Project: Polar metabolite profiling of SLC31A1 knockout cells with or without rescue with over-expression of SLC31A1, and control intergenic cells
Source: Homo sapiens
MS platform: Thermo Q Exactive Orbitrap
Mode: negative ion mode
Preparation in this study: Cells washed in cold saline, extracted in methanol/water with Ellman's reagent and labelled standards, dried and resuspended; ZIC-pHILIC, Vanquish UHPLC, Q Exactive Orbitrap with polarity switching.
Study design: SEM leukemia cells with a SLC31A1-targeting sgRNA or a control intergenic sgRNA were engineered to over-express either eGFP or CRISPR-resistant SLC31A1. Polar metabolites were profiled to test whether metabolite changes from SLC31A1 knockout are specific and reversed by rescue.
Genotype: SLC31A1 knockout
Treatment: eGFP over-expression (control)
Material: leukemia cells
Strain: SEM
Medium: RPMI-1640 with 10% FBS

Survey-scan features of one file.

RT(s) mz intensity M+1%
1067 692.783 2.6e6 -
1067 484.851 2.1e6 3
1067 950.686 2.0e6 20
1067 442.865 1.7e6 -
1067 162.953 1.2e6 -
1067 189.943 1.2e6 -
1067 767.414 1.1e6 -
1067 400.841 1.0e6 -
1067 343.897 9.8e5 -
1067 254.928 9.4e5 -
1067 898.206 8.7e5 -
1067 82.975 5.3e5 -
1067 966.010 4.7e5 -
1067 759.758 4.5e5 -
1067 440.893 4.4e5 -
1067 378.903 4.0e5 -
1067 971.684 3.7e5 -
1067 646.788 3.2e5 -
1068 508.835 6.9e5 -
1068 242.945 6.1e5 -
1069 145.984 3.5e6 -
1069 336.901 2.4e6 -
1069 825.730 2.1e6 40
1069 270.929 1.3e6 -
1069 931.694 1.2e6 -
1069 772.245 1.1e6 22
1069 400.846 9.4e5 -
1069 334.880 8.8e5 -
1069 402.884 8.3e5 -
1069 520.846 8.2e5 -
1069 204.970 7.9e5 -
1069 878.209 7.9e5 65
1069 237.932 6.7e5 -
1069 211.953 5.8e5 -
1069 270.942 5.8e5 -
1069 547.327 5.5e5 -
1069 789.738 4.8e5 -
1069 162.950 4.5e5 -
1069 294.890 4.2e5 -
1069 449.861 4.2e5 -
1069 295.405 4.0e5 -
1069 188.930 3.9e5 -
1069 334.869 3.8e5 -
1069 363.887 3.5e5 -
1069 76.200 3.0e5 -
1070 548.830 8.8e5 19
1070 400.833 3.8e5 -
1070 368.384 3.2e6 -
1070 802.739 1.8e6 -
1070 526.829 1.7e6 8
1070 134.973 1.6e6 -
1070 228.920 1.4e6 -
1070 156.955 1.3e6 -
1070 845.224 9.7e5 -
1070 334.875 9.4e5 -
1070 754.083 9.3e5 -
1070 586.818 8.6e5 -
1070 811.736 7.1e5 -
1070 732.092 6.5e5 -
1070 268.909 5.6e5 -
1070 917.700 5.5e5 -
1070 389.878 5.2e5 -
1070 294.886 5.1e5 -
1070 865.722 4.6e5 -
1070 931.190 4.6e5 -
1070 271.938 4.6e5 -
1070 454.352 4.5e5 73
1070 187.960 4.1e5 -
1070 760.757 3.9e5 -
1070 484.868 3.0e5 -
1071 296.919 1.3e6 -
1071 354.893 1.1e6 -
1071 696.771 3.7e5 -
1072 401.370 3.2e6 10
1072 897.704 2.9e6 21
1072 230.936 2.6e6 -
1072 613.800 2.4e6 -
1072 314.900 2.3e6 -
1072 246.942 2.3e6 -
1072 272.922 2.0e6 -
1072 686.278 1.9e6 51
1072 547.829 1.9e6 -
1072 269.928 1.9e6 -
1072 190.955 1.8e6 -
1072 666.282 1.7e6 64
1072 633.295 1.6e6 55
1072 739.260 1.5e6 57
1072 256.927 1.4e6 -
1072 838.056 1.3e6 -
1072 162.967 1.2e6 -
1072 792.242 1.1e6 56
1072 268.919 9.4e5 -
1072 171.960 8.6e5 -
1072 162.966 8.1e5 -
1072 944.020 7.2e5 -
1072 286.891 6.8e5 -
1072 297.915 4.9e5 -
1072 91.638 4.6e5 -
1072 951.186 4.3e5 -
1072 803.069 4.1e5 -
1072 417.862 3.9e5 -
1072 205.966 3.6e5 -
1072 161.976 3.4e5 -
1073 348.388 2.7e6 5
1073 613.299 1.5e6 -
1073 384.876 3.5e5 -
1073 758.754 4.1e6 -
1073 864.718 4.1e6 -
1073 877.708 3.2e6 -
1073 970.683 2.5e6 -
1073 719.264 1.6e6 122
1073 228.922 1.3e6 -
1073 579.811 1.3e6 -
1073 335.398 1.3e6 -
1073 362.891 1.1e6 -
1073 983.672 1.0e6 -
1073 560.317 1.0e6 76
1073 789.405 9.8e5 -
1073 825.228 9.3e5 -
1073 895.368 7.6e5 -
1073 683.440 7.2e5 -
1073 334.918 6.4e5 -
1073 260.952 5.6e5 -
1073 230.947 4.3e5 -
1073 79.865 4.0e5 -
1073 268.939 3.4e5 -
1073 400.904 3.1e5 -
1073 79.864 3.1e5 -
1073 754.417 3.1e5 -
1075 387.879 1.8e6 -
1075 693.787 3.7e5 -
1075 229.935 3.9e6 -
1075 144.975 3.5e6 -
1075 908.707 2.8e6 -
1075 368.884 2.0e6 -
1075 296.908 1.2e6 -
1075 614.801 1.1e6 -
1075 228.944 9.9e5 -
1075 222.927 8.4e5 -
1075 468.856 8.3e5 -
1075 705.772 7.7e5 -
1075 932.694 7.0e5 -
1075 91.639 6.7e5 -
1075 183.984 6.3e5 -
1075 310.935 6.1e5 -
1075 434.856 4.9e5 -
1075 269.958 4.8e5 -
1075 489.854 4.6e5 -
1075 100.002 4.5e5 -
1075 825.059 4.2e5 -
1075 168.962 3.6e5 -
1076 507.836 1.7e6 -
1077 348.888 1.6e6 -
1077 162.953 1.2e6 -
1077 860.047 1.2e6 -
1077 873.378 9.3e5 -
1077 360.893 6.2e5 -
1077 654.791 6.0e5 -
1077 438.929 5.5e5 9
1077 227.966 5.3e5 -
1077 100.987 5.0e5 -
1077 124.972 4.8e5 -
1077 82.975 4.7e5 -
1077 262.919 4.5e5 -
1077 231.943 3.8e5 -
1077 162.904 3.1e5 -
1078 124.002 1.0e6 -
1078 122.971 7.1e5 -
1078 191.950 4.3e5 -
1078 376.907 4.2e5 -
1078 207.953 4.1e5 -
1078 185.971 3.6e5 -
1078 163.015 3.2e5 -
1078 778.750 3.1e5 -
1080 277.925 1.5e6 -
1080 232.925 1.2e6 -
1080 190.944 5.9e5 -
1080 203.987 3.4e5 -
1080 174.955 3.1e5 -
1080 580.813 3.0e5 -
1081 102.990 4.1e5 -
1081 122.972 3.7e5 -
1081 148.964 3.4e5 -
1083 746.745 8.9e5 -
1083 461.838 5.0e5 -
1083 779.731 5.0e5 -
1083 306.922 3.4e5 -
1084 673.767 1.0e6 -
1085 693.762 1.1e6 14
1085 620.784 9.2e5 13
1085 640.781 9.2e5 -
1085 726.749 8.9e5 -
1085 567.802 8.5e5 -
1085 799.727 4.7e5 -
1085 409.855 4.4e5 -
1085 880.692 4.0e5 -
1085 356.375 3.7e5 -
1085 554.813 3.5e5 -
1086 355.873 3.0e6 11
1086 840.700 1.6e6 -
